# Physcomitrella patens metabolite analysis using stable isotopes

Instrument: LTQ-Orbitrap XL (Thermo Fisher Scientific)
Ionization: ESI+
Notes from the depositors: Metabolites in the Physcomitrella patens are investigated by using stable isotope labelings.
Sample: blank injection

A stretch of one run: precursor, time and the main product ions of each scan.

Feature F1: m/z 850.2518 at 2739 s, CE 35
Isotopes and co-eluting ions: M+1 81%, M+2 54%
strong (>30%): 816.673 816.034 815.092 281.108
medium (5-30%): 356.149 357.021 355.041 341.067 578.489 282.097 503.993 267.153 502.914 371.084 445.716 429.086 577.631 430.894 447.052 619.574 576.424 833.642

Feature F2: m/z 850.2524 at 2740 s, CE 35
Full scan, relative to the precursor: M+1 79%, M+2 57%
strong (>30%): 355.033 814.517 281.130 444.891
medium (5-30%): 428.954 502.786 371.050 576.434 267.079 340.991 813.748 518.831 325.062
weak (<5%): 296.968

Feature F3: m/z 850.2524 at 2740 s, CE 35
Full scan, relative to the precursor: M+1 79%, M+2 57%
strong (>30%): 355.043 815.418 356.005 814.435 280.972
medium (5-30%): 370.970 504.092 503.033 281.882 429.798 816.107 444.950 326.204 341.746 792.228 581.472 324.949 549.085 328.398 446.032 833.022 267.060

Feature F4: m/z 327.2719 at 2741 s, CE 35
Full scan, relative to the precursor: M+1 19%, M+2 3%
strong (>30%): 309.269
medium (5-30%): 249.292 227.151 213.161
weak (<5%): 142.985

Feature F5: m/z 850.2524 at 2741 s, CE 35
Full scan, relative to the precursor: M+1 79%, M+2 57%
strong (>30%): 816.658 355.016 815.587
medium (5-30%): 356.031 833.325 357.083 372.827 446.834 503.006 281.070 504.938 283.118 551.273 445.160 282.021 370.793 268.287 564.469 325.107 430.876 469.729 665.765

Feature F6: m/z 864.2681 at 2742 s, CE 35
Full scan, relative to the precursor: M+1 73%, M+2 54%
strong (>30%): 355.138 281.133 370.996 428.999
medium (5-30%): 341.105 502.810 267.040 325.083 444.831 251.100 814.227 814.911 444.010
weak (<5%): 296.915 518.628

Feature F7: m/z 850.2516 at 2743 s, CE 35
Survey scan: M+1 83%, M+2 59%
strong (>30%): 355.046 814.529 444.921 281.107
medium (5-30%): 370.959 502.921 428.957 813.891 267.051 576.528 341.042 518.733 325.169 251.105 815.499
weak (<5%): 296.902 592.493

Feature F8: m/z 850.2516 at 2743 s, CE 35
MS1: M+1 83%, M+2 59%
strong (>30%): 815.502 355.042 281.037 814.207
medium (5-30%): 356.134 267.070 430.113 429.033 502.698 813.312 811.683 445.973 366.323 282.096 518.874
weak (<5%): 576.771 506.180 341.953

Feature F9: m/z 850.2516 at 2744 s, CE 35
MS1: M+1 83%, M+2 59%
strong (>30%): 816.583 815.889 355.151
medium (5-30%): 445.883 356.206 504.525 281.065 429.108 267.057 485.149 684.579 833.570 815.060 328.937 325.119 431.190 788.394 505.357 519.937 578.680 250.957 371.052

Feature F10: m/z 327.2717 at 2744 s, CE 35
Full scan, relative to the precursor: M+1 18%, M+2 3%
strong (>30%): 309.176
medium (5-30%): 249.250 213.154 227.116
weak (<5%): 128.977

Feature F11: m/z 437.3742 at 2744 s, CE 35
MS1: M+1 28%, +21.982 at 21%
strong (>30%): 419.419 402.334 420.302
medium (5-30%): 384.306 385.360
weak (<5%): 367.271

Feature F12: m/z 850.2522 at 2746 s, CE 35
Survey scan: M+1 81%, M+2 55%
strong (>30%): 355.102 814.522 281.072 370.935
medium (5-30%): 444.851 429.008 503.049 576.580 267.018 341.096 815.490 813.656 502.441 518.790 250.997 296.937 325.016
weak (<5%): 592.479

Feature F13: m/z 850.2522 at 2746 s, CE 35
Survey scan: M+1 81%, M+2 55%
strong (>30%): 815.549 355.053 814.112 281.188
medium (5-30%): 814.850 356.130 341.134 266.952 430.019 370.951 445.828 503.781 445.025 428.928 667.162 324.998 282.026 673.846 832.078 783.280 578.262 342.004

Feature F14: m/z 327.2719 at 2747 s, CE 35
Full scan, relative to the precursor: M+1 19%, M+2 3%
strong (>30%): 309.209
medium (5-30%): 249.253 213.199
weak (<5%): 291.235 143.125

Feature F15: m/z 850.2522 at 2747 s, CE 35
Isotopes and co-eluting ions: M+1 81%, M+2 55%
strong (>30%): 815.686 816.664
medium (5-30%): 355.990 371.076 355.076 503.995 356.945 578.158 268.011 738.636 814.724 502.825 431.145 605.710 280.888 252.991 806.468 265.151 343.073 372.025 281.968 335.188

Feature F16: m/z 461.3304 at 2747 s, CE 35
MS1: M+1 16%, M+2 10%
strong (>30%): 193.060 207.059
medium (5-30%): 209.122 191.077 224.918 210.992

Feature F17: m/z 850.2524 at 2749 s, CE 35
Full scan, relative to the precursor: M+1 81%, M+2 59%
strong (>30%): 355.055 814.523 281.068
medium (5-30%): 444.895 502.806 370.962 428.925 267.015 341.126 576.548 813.697 518.781
weak (<5%): 815.762 325.129 297.046

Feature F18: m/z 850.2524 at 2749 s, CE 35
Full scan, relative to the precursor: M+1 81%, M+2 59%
strong (>30%): 815.506 355.011 356.171 814.259
medium (5-30%): 281.136 445.050 341.981 503.130 429.073 445.918 519.734 371.781 389.719 577.618 265.146 576.757 370.817 738.571 605.052
weak (<5%): 282.270 267.854 366.059

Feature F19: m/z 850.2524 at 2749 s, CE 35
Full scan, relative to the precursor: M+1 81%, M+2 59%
strong (>30%): 816.632 355.124 815.352
medium (5-30%): 357.161 576.759 578.265 356.015 833.536 251.103 504.913 267.201 281.110 340.715 372.919 703.535 843.281 816.026 594.397 249.020 502.530 827.398
weak (<5%): 429.883

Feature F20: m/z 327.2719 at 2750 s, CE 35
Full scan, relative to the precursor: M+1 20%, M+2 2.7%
strong (>30%): 309.263
medium (5-30%): 213.097
weak (<5%): 129.008 227.116

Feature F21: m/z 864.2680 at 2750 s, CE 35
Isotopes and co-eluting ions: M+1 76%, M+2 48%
strong (>30%): 355.171 370.906 444.894 281.161
medium (5-30%): 341.012 267.157 428.895 502.947 325.084 251.127 814.759 265.147
weak (<5%): 327.134 845.493 285.018

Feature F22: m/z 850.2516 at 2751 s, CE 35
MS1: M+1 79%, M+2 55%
strong (>30%): 355.046 814.574 444.919 281.085
medium (5-30%): 370.882 428.968 502.765 813.907 267.040 341.078 576.731 518.934 325.215 250.966
weak (<5%): 815.606 356.092

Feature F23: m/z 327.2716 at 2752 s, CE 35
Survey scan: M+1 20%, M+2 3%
strong (>30%): 309.155
medium (5-30%): 249.213 213.108 227.211
weak (<5%): 129.108 291.153

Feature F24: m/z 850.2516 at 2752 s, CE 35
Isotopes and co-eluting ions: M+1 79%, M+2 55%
strong (>30%): 815.574 814.763 355.045 356.017 281.063
medium (5-30%): 267.159 503.658 325.219 428.981 444.725 341.221 386.663 371.069 268.121 577.693 429.923 789.363 250.877 553.638 463.340 650.305 443.749

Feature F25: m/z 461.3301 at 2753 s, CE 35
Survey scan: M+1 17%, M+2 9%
strong (>30%): 193.071 207.127
medium (5-30%): 191.099 209.104 224.974
weak (<5%): 211.078

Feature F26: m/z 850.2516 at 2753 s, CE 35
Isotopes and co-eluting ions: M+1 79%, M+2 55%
strong (>30%): 816.117 816.794 833.553
medium (5-30%): 355.133 281.238 356.121 357.251 267.224 445.022 834.620 503.821 449.253 431.321 594.368 371.198 578.796 504.770 281.921 713.105 586.651 429.087 329.102

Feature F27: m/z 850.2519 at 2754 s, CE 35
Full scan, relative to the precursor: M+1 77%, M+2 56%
strong (>30%): 355.104 814.462 281.050 502.830
medium (5-30%): 428.917 444.889 370.971 341.070 267.093 815.632 576.836 325.088 518.816 251.105
weak (<5%): 813.657 356.074 575.913

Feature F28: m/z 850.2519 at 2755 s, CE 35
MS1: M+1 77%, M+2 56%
strong (>30%): 815.602 814.467 356.087 355.028
medium (5-30%): 267.182 281.055 370.876 429.261 502.551 504.041 371.841 593.665 804.170 446.006 797.033 325.219 730.585 444.763 601.669 518.664 296.862 733.874

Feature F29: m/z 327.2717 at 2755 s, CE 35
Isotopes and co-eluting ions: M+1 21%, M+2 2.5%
strong (>30%): 309.219
medium (5-30%): 249.121 227.069 213.059
weak (<5%): 143.134 129.088

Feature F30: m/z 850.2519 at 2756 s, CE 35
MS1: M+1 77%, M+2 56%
strong (>30%): 816.737 815.230 816.006 354.989 280.998
medium (5-30%): 267.079 429.052 355.947 503.606 251.072 343.086 269.050 833.581 356.976 416.123 667.171 709.654 505.007 444.839 834.693 431.140 341.192
